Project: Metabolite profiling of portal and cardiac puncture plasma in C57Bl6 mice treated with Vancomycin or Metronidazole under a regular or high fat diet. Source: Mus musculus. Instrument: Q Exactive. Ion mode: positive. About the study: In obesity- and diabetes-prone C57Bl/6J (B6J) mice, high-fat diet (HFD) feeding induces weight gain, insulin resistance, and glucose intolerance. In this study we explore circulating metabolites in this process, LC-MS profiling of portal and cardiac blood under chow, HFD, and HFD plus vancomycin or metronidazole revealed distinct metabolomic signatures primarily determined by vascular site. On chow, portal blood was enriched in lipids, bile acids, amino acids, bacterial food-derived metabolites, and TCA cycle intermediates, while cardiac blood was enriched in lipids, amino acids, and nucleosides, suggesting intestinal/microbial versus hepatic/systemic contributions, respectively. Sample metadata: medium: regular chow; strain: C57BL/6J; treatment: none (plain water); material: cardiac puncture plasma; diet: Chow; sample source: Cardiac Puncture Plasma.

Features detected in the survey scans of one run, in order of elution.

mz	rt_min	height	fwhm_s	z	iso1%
546.360	1.73	6.7e5	4	-	-
650.639	1.73	6.3e5	3	1	49
611.371	1.73	5.8e5	3	1	37
522.236	1.73	5.7e5	3	-	-
306.189	1.73	5.2e5	4	-	-
331.245	1.73	4.9e5	5	1	27
130.084	1.73	2.0e5	2	-	-
471.292	1.73	2.5e6	3	1	27
420.256	1.73	2.2e6	3	1	23
403.230	1.73	2.1e6	3	-	-
648.624	1.73	1.8e6	3	1	45
511.285	1.73	1.3e6	3	1	27
417.282	1.73	6.9e5	6	-	-
465.243	1.73	6.7e5	4	-	-
385.219	1.73	5.4e5	3	-	-
157.049	1.73	3.7e5	5	-	-
214.121	1.73	3.1e5	4	-	-
501.303	1.73	2.1e5	4	-	-
557.364	1.73	2.0e5	3	-	-
489.303	1.74	2.8e6	4	1	26
430.240	1.74	4.6e5	6	-	-
451.227	1.74	2.9e5	5	-	-
138.054	1.74	2.7e5	4	-	-
101.059	1.74	2.1e5	6	-	-
365.193	1.74	2.0e5	4	-	-
502.262	1.74	2.0e5	8	-	-
389.214	1.74	2.0e6	3	1	12
406.241	1.74	1.9e6	3	1	23
592.401	1.74	9.3e5	4	1	38
403.266	1.74	6.9e5	4	-	-
630.613	1.74	4.7e5	3	1	52
294.152	1.74	4.0e5	5	-	-
646.607	1.74	3.7e5	3	-	-
120.044	1.74	3.6e5	4	-	-
129.090	1.74	3.3e5	7	-	-
636.624	1.74	2.7e5	4	1	57
497.269	1.75	2.2e6	3	1	27
256.189	1.75	2.0e6	3	1	16
518.329	1.75	9.7e5	5	1	31
622.608	1.75	9.1e5	3	1	44
285.288	1.75	8.8e5	5	1	23
420.293	1.75	8.6e5	4	1	26
299.219	1.75	6.4e5	5	-	-
437.212	1.75	5.3e5	4	-	-
388.157	1.75	4.7e5	5	-	-
620.592	1.75	4.2e5	3	1	52
211.108	1.75	4.2e5	3	-	-
302.230	1.75	4.1e5	7	-	-
238.179	1.75	3.6e5	4	-	-
418.276	1.75	3.4e5	9	-	-
348.235	1.75	3.4e5	7	-	-
425.212	1.75	2.8e5	2	-	-
597.266	1.75	2.5e5	4	-	-
634.608	1.75	2.4e5	2	-	-
255.063	1.75	2.3e5	2	-	-
267.170	1.75	2.5e6	3	1	14
156.137	1.75	1.0e6	3	-	-
392.225	1.75	9.2e5	3	1	22
317.230	1.75	9.2e5	4	1	21
543.349	1.75	6.1e5	3	1	31
265.102	1.75	5.7e5	3	-	-
207.137	1.75	4.4e5	7	-	-
287.219	1.75	3.4e5	3	-	-
403.302	1.75	3.0e5	4	-	-
272.184	1.75	3.0e5	4	-	-
425.249	1.75	2.9e5	5	-	-
604.598	1.75	2.6e5	3	-	-
398.191	1.75	2.2e5	3	-	-
218.137	1.76	6.9e5	8	-	-
246.168	1.76	6.5e5	5	-	-
385.255	1.76	6.1e5	4	-	-
347.204	1.76	4.9e5	2	-	-
279.111	1.76	4.2e5	4	-	-
253.178	1.76	4.0e5	4	-	-
657.250	1.76	3.8e5	4	-	-
385.292	1.76	3.7e5	4	-	-
292.152	1.76	2.9e5	2	-	-
583.341	1.76	2.8e5	4	-	-
655.270	1.76	2.4e5	5	-	-
411.196	1.76	2.4e5	2	-	-
273.215	1.76	2.1e5	3	-	-
418.240	1.76	2.7e6	3	1	21
178.085	1.76	2.6e6	3	1	11
389.287	1.76	2.4e6	3	1	23
371.276	1.76	2.1e6	3	1	28
461.271	1.76	1.8e6	3	1	22
360.235	1.76	1.0e6	5	-	-
406.277	1.76	8.6e5	3	1	22
237.147	1.76	8.1e5	5	-	-
371.240	1.76	7.6e5	3	-	-
392.261	1.76	6.9e5	4	1	28
357.224	1.76	6.7e5	4	-	-
346.220	1.76	5.6e5	4	-	-
304.173	1.76	5.2e5	6	-	-
255.194	1.76	3.8e5	3	-	-
174.148	1.76	3.6e5	3	-	-
361.183	1.76	3.3e5	2	-	-
242.174	1.76	3.2e5	3	-	-
397.219	1.76	2.5e5	4	-	-
447.256	1.77	1.6e6	3	1	25
364.230	1.77	8.9e5	4	1	21
341.229	1.77	6.7e5	6	-	-
508.204	1.77	4.3e5	4	-	-
309.204	1.77	3.2e5	5	-	-
306.225	1.77	2.9e5	5	-	-
339.214	1.77	2.4e5	3	-	-
411.234	1.77	2.3e5	4	-	-
404.224	1.77	2.4e6	3	1	20
432.189	1.77	1.8e6	3	1	31
483.253	1.77	1.3e6	4	-	-
469.238	1.77	1.1e6	4	1	29
315.178	1.77	8.0e5	9	-	-
327.214	1.77	7.9e5	5	-	-
329.193	1.77	7.1e5	6	-	-
490.297	1.77	6.7e5	3	1	47
631.234	1.77	5.6e5	3	1	41
389.251	1.77	5.4e5	5	-	-
375.235	1.77	5.4e5	5	-	-
378.209	1.77	5.1e5	3	-	-
378.246	1.77	4.8e5	5	-	-
329.147	1.77	4.3e5	6	-	-
325.198	1.77	4.0e5	5	-	-
203.127	1.77	4.0e5	3	-	-
249.147	1.77	3.2e5	8	-	-
423.196	1.77	2.6e5	4	-	-
666.634	1.77	2.5e5	1	-	-
113.059	1.77	2.3e5	8	-	-
210.111	1.77	2.0e5	2	-	-
357.261	1.78	3.0e6	3	1	22
241.178	1.78	2.5e6	5	1	20
350.214	1.78	9.3e5	4	-	-
564.370	1.78	8.4e5	3	1	28
273.204	1.78	8.3e5	3	-	-
550.356	1.78	6.2e5	4	-	-
332.204	1.78	5.5e5	5	-	-
295.188	1.78	4.7e5	5	-	-
210.148	1.78	4.7e5	3	-	-
318.188	1.78	4.0e5	4	-	-
333.188	1.78	3.3e5	3	-	-
115.075	1.78	3.3e5	3	-	-
139.111	1.78	3.1e5	4	-	-
315.131	1.78	2.8e5	5	-	-
269.209	1.78	2.7e5	5	-	-
124.111	1.78	2.6e5	5	-	-
409.180	1.78	2.5e5	3	-	-
152.106	1.78	2.4e5	4	-	-
515.318	1.78	2.3e5	2	-	-
419.261	1.78	2.0e5	1	-	-
415.229	1.78	2.1e6	3	1	23
228.158	1.78	9.6e5	3	-	-
641.255	1.78	8.8e5	10	-	-
390.209	1.78	8.3e5	3	1	29
320.240	1.78	3.7e5	4	-	-
157.121	1.78	2.1e5	10	-	-
123.116	1.78	2.1e5	11	-	-
347.157	1.78	2.6e5	3	-	-
307.188	1.78	2.5e5	5	-	-
263.162	1.78	2.4e5	2	-	-
284.183	1.78	2.1e5	3	-	-
406.313	1.79	2.3e6	3	1	24
125.095	1.79	2.0e6	4	-	-
303.287	1.79	2.6e5	2	-	-
422.272	1.79	2.5e5	4	-	-
399.247	1.79	2.3e6	3	1	23
436.251	1.79	2.2e6	4	1	25
401.214	1.79	1.5e6	5	1	23
276.215	1.79	1.3e6	4	1	16
239.162	1.79	1.2e6	5	1	19
237.110	1.79	8.0e5	5	-	-
455.222	1.79	6.7e5	3	-	-
109.101	1.79	6.2e5	7	-	-
538.516	1.79	4.4e5	3	1	47
232.153	1.79	3.8e5	6	-	-
143.106	1.79	3.4e5	2	-	-
473.271	1.79	3.3e5	4	-	-
144.981	1.79	3.1e5	7	-	-
313.139	1.79	2.7e5	2	-	-
83.084	1.79	2.6e5	2	-	-
90.312	1.79	2.4e5	3	-	-
216.130	1.79	2.2e5	2	-	-
250.063	1.79	2.1e5	2	-	-
387.199	1.80	1.1e6	4	1	20
254.137	1.80	8.8e5	3	-	-
225.147	1.80	7.1e5	6	-	-
476.281	1.80	5.0e5	3	-	-
376.193	1.80	4.7e5	3	-	-
311.182	1.80	3.9e5	4	-	-
508.308	1.80	3.6e5	4	-	-
536.340	1.80	3.6e5	3	-	-
336.199	1.80	3.3e5	2	-	-
370.105	1.80	3.1e5	2	-	-
399.211	1.80	3.0e5	3	-	-
293.172	1.80	2.3e5	6	-	-
282.168	1.80	2.0e5	3	-	-
269.126	1.80	1.6e6	4	1	19
419.224	1.80	5.3e5	3	-	-
359.240	1.80	5.1e5	3	-	-
221.116	1.80	4.6e5	6	-	-
301.162	1.80	4.3e5	6	-	-
642.258	1.80	3.8e5	9	-	-
355.146	1.80	3.6e5	2	-	-
97.101	1.80	3.5e5	4	-	-
164.070	1.80	3.4e5	5	-	-
111.019	1.80	3.1e5	1	-	-
346.254	1.80	2.5e5	3	-	-
268.152	1.80	2.3e5	5	-	-
85.810	1.80	2.2e5	3	-	-
256.152	1.81	8.1e5	7	1	25
441.206	1.81	6.2e5	3	-	-
122.059	1.81	5.5e5	2	-	-
146.059	1.81	4.3e5	3	-	-
375.152	1.81	3.9e5	3	-	-
322.183	1.81	3.0e5	3	-	-
357.141	1.81	3.0e5	2	-	-
522.324	1.81	2.8e5	3	-	-
381.214	1.81	2.6e5	5	-	-
223.131	1.81	2.1e6	5	1	16
222.057	1.81	1.5e6	4	1	14
132.044	1.81	1.3e6	5	-	-
422.235	1.81	1.2e6	4	1	27
369.222	1.81	9.5e5	3	-	-
227.163	1.81	8.7e5	4	-	-
281.172	1.81	7.6e5	5	-	-
202.016	1.81	6.0e5	2	-	-
283.150	1.81	4.6e5	4	-	-
163.074	1.81	4.6e5	7	-	-
625.260	1.81	3.3e5	5	-	-
240.121	1.81	2.5e5	2	-	-
266.013	1.81	2.4e5	1	-	-
300.186	1.81	2.3e5	5	-	-
135.080	1.82	2.3e6	3	1	11
437.190	1.82	1.1e6	3	1	31
278.194	1.82	7.2e5	3	-	-
181.121	1.82	4.0e5	3	-	-
175.095	1.82	3.2e5	1	-	-
405.209	1.82	2.6e5	2	-	-
362.214	1.82	2.3e5	3	-	-
427.191	1.82	2.3e5	3	-	-
245.173	1.82	1.5e6	3	1	14
285.092	1.82	9.2e5	3	1	28
295.115	1.82	7.7e5	3	-	-
397.198	1.82	6.0e5	3	1	37
260.184	1.82	4.2e5	5	-	-
408.256	1.82	3.7e5	3	-	-
453.164	1.82	3.4e5	3	1	28
107.085	1.82	3.2e5	5	-	-
460.266	1.82	2.4e6	3	-	-
198.184	1.82	1.0e6	5	-	-
157.085	1.82	6.0e5	4	-	-
232.026	1.82	3.4e5	1	-	-
191.142	1.82	3.3e5	3	-	-
262.199	1.82	3.0e5	3	-	-
254.210	1.82	2.9e5	1	-	-
392.297	1.82	2.6e5	2	-	-
108.080	1.82	2.5e5	1	-	-
370.225	1.82	2.3e5	2	-	-
279.193	1.82	2.3e5	4	-	-
208.168	1.83	8.1e5	3	-	-
288.179	1.83	7.7e5	6	-	-
270.168	1.83	5.7e5	7	-	-
209.152	1.83	5.4e5	5	-	-
193.121	1.83	5.3e5	3	-	-
233.130	1.83	3.3e5	3	-	-
209.176	1.83	3.0e5	3	-	-
173.131	1.83	2.5e5	2	-	-
211.168	1.83	2.4e5	5	-	-
121.100	1.83	2.2e5	2	-	-
237.183	1.83	2.0e5	4	-	-
136.021	1.83	2.0e5	2	-	-
244.189	1.83	2.7e6	3	1	16
387.188	1.83	1.3e6	3	1	21
351.254	1.83	1.3e6	4	1	20
331.209	1.83	6.2e5	4	-	-
373.183	1.83	5.9e5	3	-	-
408.220	1.83	5.7e5	3	-	-
251.126	1.83	4.9e5	11	-	-
371.180	1.83	4.5e5	2	-	-
83.060	1.83	3.3e5	2	-	-
254.144	1.83	2.2e5	3	-	-
425.250	1.83	2.2e5	3	-	-
258.132	1.83	2.1e5	5	-	-
358.219	1.83	2.0e5	2	-	-
313.198	1.84	1.8e6	7	1	25
269.135	1.84	1.4e6	4	-	-
286.163	1.84	1.2e6	4	-	-
299.183	1.84	1.2e6	9	-	-
611.245	1.84	1.1e6	7	1	34
267.157	1.84	9.1e5	7	-	-
529.334	1.84	7.4e5	3	-	-
448.250	1.84	3.3e5	3	-	-
218.116	1.84	3.0e5	2	-	-
193.158	1.84	2.2e5	2	-	-
264.179	1.84	1.2e6	3	-	-
78.802	1.84	7.1e5	3	-	-
227.182	1.84	6.7e5	3	-	-
217.103	1.84	2.5e5	2	-	-
273.148	1.84	2.4e5	3	-	-
231.157	1.85	1.6e6	3	1	16
273.182	1.85	4.5e5	5	-	-
480.277	1.85	3.8e5	3	-	-
265.142	1.85	3.8e5	4	-	-
235.131	1.85	3.7e5	6	-	-
273.181	1.85	3.4e5	2	-	-
359.167	1.85	3.3e5	3	-	-
569.325	1.85	2.2e5	2	-	-
429.281	1.85	2.2e5	4	-	-
196.125	1.85	2.2e5	3	-	-
272.220	1.85	2.1e5	6	-	-
253.142	1.85	1.1e6	10	-	-
211.132	1.85	6.9e5	16	-	-
214.150	1.85	5.6e5	5	-	-
248.184	1.85	5.5e5	5	-	-
272.155	1.85	4.9e5	4	-	-
86.096	1.85	4.5e5	1	-	-
665.240	1.85	3.7e5	2	-	-
361.219	1.85	3.3e5	2	-	-
420.220	1.85	3.0e5	2	-	-
392.370	1.85	2.8e5	2	-	-
299.136	1.85	2.3e5	3	-	-
243.140	1.85	2.2e5	3	-	-
394.204	1.86	4.9e5	3	-	-
494.189	1.86	4.6e5	1	-	-
273.155	1.86	4.2e5	3	-	-
515.318	1.86	3.6e5	2	-	-
157.121	1.86	3.4e5	5	-	-
547.344	1.86	3.3e5	3	-	-
261.146	1.86	3.2e5	3	-	-
210.119	1.86	2.5e5	1	-	-
522.220	1.86	2.5e5	3	-	-
263.126	1.86	2.4e5	2	-	-
348.199	1.86	2.2e5	4	-	-
478.194	1.86	2.0e6	3	1	36
197.116	1.86	7.0e5	10	-	-
139.111	1.86	3.6e5	3	-	-
243.058	1.86	3.6e5	2	-	-
131.533	1.86	3.2e5	6	-	-
323.181	1.86	2.2e5	2	-	-
143.069	1.86	2.2e5	2	-	-
346.256	1.86	2.1e5	1	-	-
73.264	1.86	2.1e5	2	-	-
633.249	1.86	2.0e5	3	-	-
242.137	1.86	1.1e6	5	-	-
207.100	1.86	2.8e5	2	-	-
494.293	1.86	2.6e5	3	-	-
234.132	1.86	2.6e5	3	-	-
285.121	1.86	2.4e5	2	-	-
361.328	1.86	2.1e5	2	-	-
341.191	1.87	2.2e6	3	1	16
233.137	1.87	1.7e6	2	-	-
188.127	1.87	1.3e6	3	-	-
364.266	1.87	1.0e6	3	-	-
209.116	1.87	9.6e5	8	-	-
378.355	1.87	8.0e5	3	1	25
442.202	1.87	7.4e5	2	-	-
317.193	1.87	4.7e5	4	-	-
179.106	1.87	3.7e5	8	-	-
111.043	1.87	3.2e5	2	-	-
391.266	1.87	3.1e5	2	-	-
380.188	1.87	2.7e5	1	-	-
250.163	1.87	2.7e5	2	-	-
326.119	1.87	2.6e5	3	-	-
114.091	1.87	2.6e5	1	-	-
197.080	1.87	2.3e5	2	-	-
272.147	1.87	2.1e5	5	-	-
277.141	1.87	2.0e5	6	-	-
265.998	1.87	2.0e5	3	-	-
237.991	1.87	4.6e5	2	-	-
345.152	1.87	2.6e5	1	-	-
482.194	1.87	2.6e5	2	-	-
541.295	1.87	2.5e5	3	-	-
109.064	1.87	2.3e5	2	-	-
374.140	1.88	1.4e6	3	1	15
269.173	1.88	1.3e6	9	1	23
192.137	1.88	1.0e6	3	-	-
127.075	1.88	3.8e5	2	-	-
214.106	1.88	3.5e5	3	-	-
129.054	1.88	2.9e5	2	-	-
223.975	1.88	2.9e5	2	-	-
75.176	1.88	2.9e5	2	-	-
129.090	1.88	2.6e5	2	-	-
565.562	1.88	2.3e5	2	-	-
279.017	1.88	2.3e6	4	-	-
364.339	1.88	1.5e6	3	1	21
304.209	1.88	1.1e6	3	1	20
239.126	1.88	1.0e6	9	-	-
155.106	1.88	8.9e5	15	-	-
501.303	1.88	8.8e5	3	1	33
347.313	1.88	5.7e5	3	1	29
205.121	1.88	5.4e5	3	-	-
243.194	1.88	5.1e5	5	-	-
282.028	1.88	5.0e5	3	-	-
181.085	1.88	4.4e5	3	-	-
211.095	1.88	4.2e5	5	-	-
483.292	1.88	4.2e5	2	-	-
191.163	1.88	4.1e5	2	-	-
373.219	1.88	4.0e5	4	-	-
354.333	1.88	3.9e5	3	-	-
573.098	1.88	3.2e5	2	-	-
359.157	1.88	2.9e5	3	-	-
595.250	1.88	2.9e5	2	-	-
